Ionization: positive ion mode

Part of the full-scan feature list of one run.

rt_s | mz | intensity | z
421 | 518.257 | 2.1e4 | -
421 | 550.386 | 2.0e4 | 1
421 | 261.650 | 1.9e4 | -
421 | 520.774 | 1.4e4 | -
421 | 512.282 | 1.1e4 | 2
421 | 529.256 | 1.0e4 | 2
421 | 443.252 | 6.9e3 | -
421 | 752.935 | 6.5e3 | 2
421 | 262.637 | 6.1e3 | -
421 | 600.468 | 5.5e3 | 1
421 | 367.184 | 5.3e3 | 2
421 | 495.236 | 5.2e3 | -
421 | 759.570 | 4.5e3 | -
421 | 579.270 | 4.5e3 | -
421 | 577.248 | 3.9e3 | -
421 | 611.923 | 3.6e3 | 2
422 | 482.946 | 2.9e4 | -
422 | 421.271 | 2.0e4 | 1
422 | 485.152 | 1.7e4 | -
422 | 500.244 | 1.5e4 | -
422 | 290.139 | 1.3e4 | -
422 | 958.542 | 1.1e4 | 1
422 | 940.531 | 9.9e3 | 1
422 | 464.703 | 8.8e3 | -
422 | 459.219 | 7.8e3 | 1
422 | 503.290 | 7.1e3 | -
422 | 501.527 | 6.5e3 | -
422 | 270.625 | 5.9e3 | -
422 | 341.639 | 5.1e3 | -
422 | 281.154 | 4.5e3 | -
422 | 993.595 | 4.1e3 | 2
422 | 495.243 | 4.0e3 | -
422 | 963.956 | 3.6e3 | -
422 | 273.163 | 2.2e4 | -
422 | 518.252 | 1.8e4 | -
422 | 487.914 | 9.7e3 | -
422 | 252.649 | 8.8e3 | 2
422 | 268.626 | 4.4e3 | -
422 | 494.809 | 4.4e3 | -
422 | 770.415 | 4.0e3 | 2
422 | 370.365 | 8.7e3 | 1
422 | 556.444 | 3.9e3 | -
423 | 531.308 | 1.9e4 | 2
423 | 781.950 | 1.1e4 | 2
423 | 773.966 | 4.2e3 | 2
423 | 500.802 | 8.4e3 | -
423 | 491.796 | 6.6e3 | 2
423 | 522.556 | 5.8e3 | -
423 | 177.956 | 5.2e3 | -
423 | 532.806 | 4.2e3 | -
423 | 550.288 | 3.8e3 | -
423 | 184.073 | 2.1e4 | -
423 | 273.674 | 1.6e4 | -
423 | 528.918 | 1.4e4 | -
423 | 794.989 | 7.7e3 | 2
423 | 527.601 | 6.9e3 | -
423 | 272.656 | 4.3e3 | -
423 | 787.003 | 3.4e3 | 1
424 | 290.664 | 3.2e4 | -
424 | 282.673 | 2.8e4 | 2
424 | 805.025 | 1.8e4 | 2
424 | 552.330 | 1.6e4 | 2
424 | 294.188 | 1.6e4 | 2
424 | 541.295 | 1.1e4 | 2
424 | 311.162 | 9.9e3 | 2
424 | 291.169 | 8.8e3 | -
424 | 533.307 | 8.2e3 | 2
424 | 291.646 | 8.0e3 | 2
424 | 283.661 | 7.4e3 | -
424 | 272.659 | 4.9e3 | -
424 | 797.034 | 4.8e3 | 2
424 | 289.647 | 4.4e3 | -
424 | 159.947 | 3.9e3 | -
424 | 510.767 | 3.7e3 | -
424 | 535.357 | 1.5e4 | 2
424 | 530.376 | 1.3e4 | -
424 | 808.028 | 1.0e4 | 1
424 | 303.192 | 7.9e3 | 2
424 | 512.415 | 6.6e3 | 1
424 | 839.519 | 6.0e3 | 2
424 | 375.215 | 5.8e3 | 3
424 | 312.160 | 4.6e3 | 2
424 | 388.204 | 4.2e3 | 2
424 | 546.776 | 2.5e4 | -
424 | 600.403 | 1.1e4 | 1
424 | 554.333 | 1.0e4 | 2
424 | 592.346 | 9.1e3 | 1
424 | 332.631 | 5.9e3 | 2
424 | 442.389 | 4.9e3 | -
425 | 646.278 | 1.6e4 | 1
425 | 625.310 | 1.4e4 | -
425 | 626.303 | 8.2e3 | 1
425 | 332.626 | 6.3e3 | 2
425 | 315.651 | 6.2e3 | 2
425 | 630.306 | 4.6e3 | -
425 | 546.898 | 3.9e3 | -
425 | 631.329 | 2.5e4 | 1
425 | 323.638 | 1.4e4 | 2
425 | 614.336 | 7.1e3 | 1
425 | 473.347 | 4.9e3 | -
425 | 735.422 | 4.7e3 | 1
425 | 396.383 | 4.5e3 | 1
425 | 622.382 | 4.3e3 | 1
425 | 478.332 | 8.5e3 | -
425 | 468.389 | 7.0e3 | 1
426 | 355.283 | 3.9e3 | -
426 | 429.319 | 7.2e3 | 1
426 | 407.337 | 3.5e3 | -
427 | 385.290 | 5.9e3 | 1
427 | 496.340 | 5.3e3 | 1
427 | 535.330 | 4.4e3 | 2
427 | 363.312 | 3.7e3 | -
427 | 134.117 | 4.0e3 | -
427 | 372.276 | 3.5e3 | -
428 | 441.297 | 1.3e4 | 1
428 | 475.281 | 9.3e3 | 1
428 | 297.239 | 5.4e3 | -
428 | 273.646 | 2.7e4 | 2
428 | 490.329 | 2.2e4 | 1
428 | 508.572 | 2.2e4 | -
428 | 367.320 | 2.2e4 | 1
428 | 503.243 | 1.6e4 | -
428 | 339.288 | 9.6e3 | -
428 | 214.918 | 8.0e3 | -
428 | 110.008 | 6.7e3 | -
428 | 804.548 | 5.1e3 | -
428 | 403.283 | 8.6e3 | 1
428 | 167.012 | 5.2e3 | -
428 | 513.295 | 4.2e3 | -
429 | 425.265 | 1.5e4 | 1
429 | 588.340 | 6.4e3 | 1
429 | 427.304 | 4.1e3 | -
429 | 311.256 | 3.4e3 | 1
429 | 550.624 | 2.1e4 | -
429 | 488.357 | 2.0e4 | -
429 | 634.337 | 8.6e3 | 1
429 | 128.019 | 3.4e3 | -
429 | 450.311 | 5.9e3 | 1
429 | 472.362 | 3.6e3 | -
430 | 184.985 | 7.2e3 | -
430 | 225.911 | 7.9e3 | 1
430 | 399.767 | 6.6e3 | 2
430 | 371.766 | 6.5e3 | 2
430 | 84.960 | 1.0e4 | -
430 | 142.977 | 9.8e3 | -
430 | 100.510 | 3.6e3 | -
431 | 706.526 | 5.0e3 | 1
431 | 413.262 | 4.3e3 | -
431 | 337.105 | 3.6e3 | -
432 | 570.273 | 3.4e3 | -
432 | 282.635 | 2.1e4 | -
432 | 564.261 | 1.9e4 | -
432 | 325.200 | 1.1e4 | 1
432 | 357.145 | 5.0e3 | 1
432 | 409.165 | 3.8e3 | -
432 | 285.221 | 2.3e4 | 1
432 | 828.550 | 2.1e4 | -
432 | 359.151 | 1.7e4 | 1
432 | 197.173 | 1.6e4 | -
432 | 267.210 | 7.7e3 | 1
432 | 867.537 | 7.6e3 | -
432 | 347.197 | 6.3e3 | -
432 | 666.473 | 4.5e3 | -
432 | 753.527 | 3.7e3 | -
432 | 728.511 | 3.5e3 | -
433 | 422.727 | 6.2e3 | -
433 | 604.425 | 3.7e3 | -
433 | 510.294 | 2.7e4 | -
433 | 496.284 | 4.2e3 | 1
433 | 507.238 | 3.9e3 | -
433 | 449.296 | 1.2e4 | -
433 | 502.260 | 1.1e4 | 1
433 | 504.781 | 6.4e3 | 1
433 | 513.265 | 5.8e3 | 2
433 | 751.392 | 5.1e3 | 1
433 | 563.276 | 4.7e3 | -
433 | 300.289 | 3.9e3 | -
433 | 259.170 | 3.6e3 | -
433 | 253.652 | 1.7e4 | -
433 | 926.551 | 1.1e4 | 1
433 | 736.934 | 8.3e3 | 2
433 | 463.256 | 7.3e3 | -
433 | 504.776 | 6.7e3 | -
433 | 717.960 | 6.4e3 | 2
433 | 991.597 | 6.1e3 | -
433 | 908.539 | 5.8e3 | 1
433 | 388.392 | 5.1e3 | -
433 | 812.600 | 4.6e3 | -
433 | 262.627 | 4.3e3 | -
433 | 950.617 | 4.2e3 | 2
433 | 747.598 | 3.6e3 | -
434 | 716.593 | 1.9e4 | 1
434 | 470.542 | 1.8e4 | -
434 | 953.620 | 1.8e4 | 1
434 | 253.649 | 1.7e4 | -
434 | 471.921 | 1.7e4 | -
434 | 265.166 | 1.5e4 | 2
434 | 468.106 | 1.5e4 | -
434 | 423.287 | 1.5e4 | 1
434 | 975.610 | 1.4e4 | 1
434 | 987.567 | 1.3e4 | -
434 | 450.332 | 1.1e4 | 1
434 | 261.643 | 1.1e4 | -
434 | 244.654 | 9.8e3 | 2
434 | 989.567 | 7.1e3 | 1
434 | 744.592 | 5.2e3 | -
434 | 473.131 | 5.0e3 | -
434 | 273.156 | 4.3e3 | -
434 | 266.167 | 4.0e3 | -
434 | 561.251 | 3.9e3 | -
434 | 745.919 | 3.8e3 | 2
434 | 425.301 | 3.8e3 | -
434 | 443.224 | 3.5e3 | -
434 | 484.249 | 2.0e4 | -
434 | 470.693 | 1.4e4 | -
434 | 282.143 | 9.7e3 | -
434 | 427.258 | 6.0e3 | -
434 | 274.171 | 5.1e3 | -
434 | 254.158 | 4.4e3 | -
434 | 731.541 | 3.9e3 | -
434 | 970.096 | 3.6e3 | 1
434 | 260.628 | 3.6e3 | -
434 | 961.602 | 3.4e3 | 2
434 | 506.295 | 7.5e3 | -
435 | 534.301 | 9.6e3 | 1
435 | 283.137 | 8.7e3 | -
435 | 525.257 | 3.5e3 | -
435 | 271.616 | 3.4e3 | -
435 | 733.401 | 5.0e3 | 1
435 | 273.663 | 4.7e3 | -
435 | 479.244 | 3.8e3 | -
435 | 530.358 | 2.9e4 | 1
435 | 379.284 | 7.1e3 | -
435 | 833.584 | 5.2e3 | -
435 | 603.925 | 4.0e3 | 1
436 | 274.673 | 7.1e3 | -
436 | 445.121 | 4.9e3 | -
436 | 727.562 | 1.2e4 | -
436 | 741.531 | 6.2e3 | 1
436 | 565.264 | 5.3e3 | -
436 | 798.535 | 4.6e3 | -
436 | 666.482 | 4.3e3 | -
436 | 835.659 | 3.8e3 | -
436 | 282.635 | 2.0e4 | -
436 | 482.421 | 1.7e4 | 1
436 | 867.539 | 8.5e3 | 1
436 | 282.277 | 6.2e3 | -
436 | 421.270 | 5.8e3 | 1
436 | 354.295 | 5.8e3 | -
436 | 798.542 | 4.4e3 | -
436 | 486.110 | 3.9e3 | -
436 | 401.265 | 3.5e3 | -
436 | 766.571 | 3.5e3 | -
437 | 485.113 | 9.8e3 | -
437 | 496.340 | 8.7e3 | 1
437 | 526.549 | 3.7e3 | -
437 | 341.305 | 2.7e4 | -
437 | 280.232 | 3.7e3 | -
437 | 560.370 | 3.7e3 | 1
437 | 508.305 | 2.8e4 | -
437 | 582.233 | 4.9e3 | -
438 | 538.385 | 5.8e3 | 1
438 | 450.294 | 4.3e3 | -
438 | 570.282 | 4.3e3 | -
438 | 751.410 | 1.1e4 | -
438 | 570.274 | 4.3e3 | -
438 | 598.381 | 3.8e3 | 1
439 | 167.012 | 3.7e3 | -
439 | 265.650 | 1.6e4 | 2
439 | 530.293 | 8.5e3 | 1
439 | 320.330 | 6.7e3 | 1
439 | 487.251 | 8.5e3 | -
439 | 214.917 | 3.7e3 | -
439 | 340.392 | 8.2e3 | -
439 | 319.197 | 3.4e3 | -
440 | 197.620 | 3.8e3 | -
440 | 480.341 | 3.5e3 | -
440 | 672.413 | 3.5e3 | 1
440 | 263.237 | 2.1e4 | -
440 | 337.273 | 1.8e4 | -
440 | 377.265 | 1.8e4 | 1
440 | 439.232 | 1.3e4 | 1
440 | 355.283 | 1.1e4 | 1
440 | 245.227 | 9.6e3 | 1
440 | 536.413 | 6.0e3 | -
440 | 534.386 | 5.2e3 | -
440 | 650.439 | 4.2e3 | -
440 | 672.423 | 3.5e3 | 1
440 | 279.233 | 2.3e4 | 1
440 | 536.406 | 6.1e3 | -
441 | 317.180 | 5.5e3 | -
441 | 335.151 | 4.5e3 | -
441 | 225.911 | 6.8e3 | 1
441 | 125.986 | 3.1e4 | -
441 | 538.345 | 3.4e3 | -
442 | 142.981 | 6.5e3 | -
442 | 371.265 | 1.4e4 | -
442 | 326.305 | 8.8e3 | 1
442 | 427.301 | 4.2e3 | -
442 | 337.104 | 3.9e3 | -
442 | 577.521 | 3.4e3 | -
442 | 184.985 | 8.2e3 | -
443 | 361.234 | 1.3e4 | -
443 | 399.768 | 6.3e3 | -
443 | 143.959 | 6.1e3 | -
443 | 428.334 | 5.8e3 | -
443 | 134.117 | 4.3e3 | -
443 | 552.329 | 6.4e3 | -
443 | 472.364 | 4.3e3 | -
444 | 217.104 | 6.6e3 | -
444 | 305.247 | 4.3e3 | -
444 | 762.601 | 6.2e3 | -
444 | 182.962 | 3.9e3 | -
444 | 518.323 | 9.5e3 | 1
444 | 751.391 | 6.2e3 | 1
445 | 478.328 | 9.7e3 | -
445 | 492.572 | 2.0e4 | -
445 | 530.292 | 6.1e3 | 1
445 | 320.331 | 5.6e3 | 1
445 | 487.248 | 5.1e3 | -
445 | 516.343 | 3.5e3 | -
446 | 265.650 | 9.6e3 | -
446 | 104.107 | 6.9e3 | -
446 | 570.456 | 3.5e3 | 1
446 | 560.370 | 2.1e4 | 1
446 | 133.064 | 4.1e3 | -
446 | 731.532 | 4.8e3 | -
447 | 199.188 | 7.9e3 | -
447 | 338.341 | 5.7e3 | -
447 | 536.405 | 6.4e3 | -
447 | 812.604 | 5.2e3 | -
447 | 526.430 | 4.1e3 | -
448 | 329.577 | 3.1e4 | 1
448 | 778.533 | 2.8e4 | 1
448 | 518.359 | 2.6e4 | 1
448 | 752.519 | 1.8e4 | 1
448 | 768.580 | 1.3e4 | 1
448 | 383.166 | 1.2e4 | 1
448 | 717.412 | 9.2e3 | 1
448 | 735.391 | 8.6e3 | -
448 | 435.181 | 8.2e3 | 1
448 | 215.179 | 7.9e3 | -
448 | 247.167 | 6.5e3 | -
448 | 128.062 | 6.4e3 | -
448 | 115.054 | 6.4e3 | -
448 | 389.170 | 6.1e3 | -
448 | 273.183 | 5.2e3 | -
448 | 287.201 | 4.4e3 | -
448 | 131.085 | 4.3e3 | -
448 | 382.163 | 4.1e3 | -
448 | 452.171 | 4.1e3 | -
448 | 737.389 | 4.0e3 | 1
448 | 540.340 | 3.9e3 | -
448 | 723.428 | 3.9e3 | -
448 | 467.117 | 3.8e3 | -
448 | 207.138 | 3.8e3 | -
448 | 856.572 | 3.6e3 | 1
448 | 453.154 | 3.5e3 | 1
448 | 293.226 | 2.4e4 | 1
448 | 754.534 | 9.4e3 | 1
448 | 269.227 | 8.0e3 | 1
448 | 854.563 | 7.3e3 | -
448 | 247.170 | 7.0e3 | -
448 | 753.520 | 5.9e3 | -
448 | 233.152 | 5.0e3 | -
448 | 283.206 | 4.8e3 | -
448 | 175.148 | 4.4e3 | -
448 | 161.131 | 3.6e3 | -
448 | 201.162 | 3.4e3 | -
448 | 502.326 | 8.6e3 | 1
448 | 744.592 | 5.3e3 | -
449 | 305.247 | 1.6e4 | 1
449 | 562.423 | 3.9e3 | -
449 | 522.354 | 7.5e3 | 1
449 | 383.277 | 4.0e3 | -
449 | 133.063 | 3.9e3 | -
450 | 679.415 | 5.5e3 | 1
450 | 491.274 | 2.3e4 | -
450 | 443.334 | 3.5e3 | -
450 | 166.104 | 3.8e3 | -
450 | 151.033 | 8.3e3 | -
450 | 310.311 | 8.3e3 | -
450 | 241.883 | 7.3e3 | -
450 | 280.096 | 6.7e3 | -
451 | 256.263 | 2.0e4 | 1
451 | 185.115 | 5.7e3 | -
451 | 355.282 | 5.5e3 | -
451 | 428.336 | 5.0e3 | 1
451 | 546.484 | 3.7e3 | -
451 | 149.082 | 4.3e3 | -
452 | 343.286 | 2.1e4 | 1
452 | 381.300 | 6.9e3 | -
452 | 403.283 | 4.0e3 | -
452 | 238.222 | 6.8e3 | -
452 | 378.296 | 5.2e3 | -
452 | 255.232 | 4.7e3 | -
452 | 318.224 | 4.5e3 | -
452 | 293.177 | 4.4e3 | -
452 | 219.210 | 1.3e4 | 1
452 | 311.152 | 1.2e4 | 1
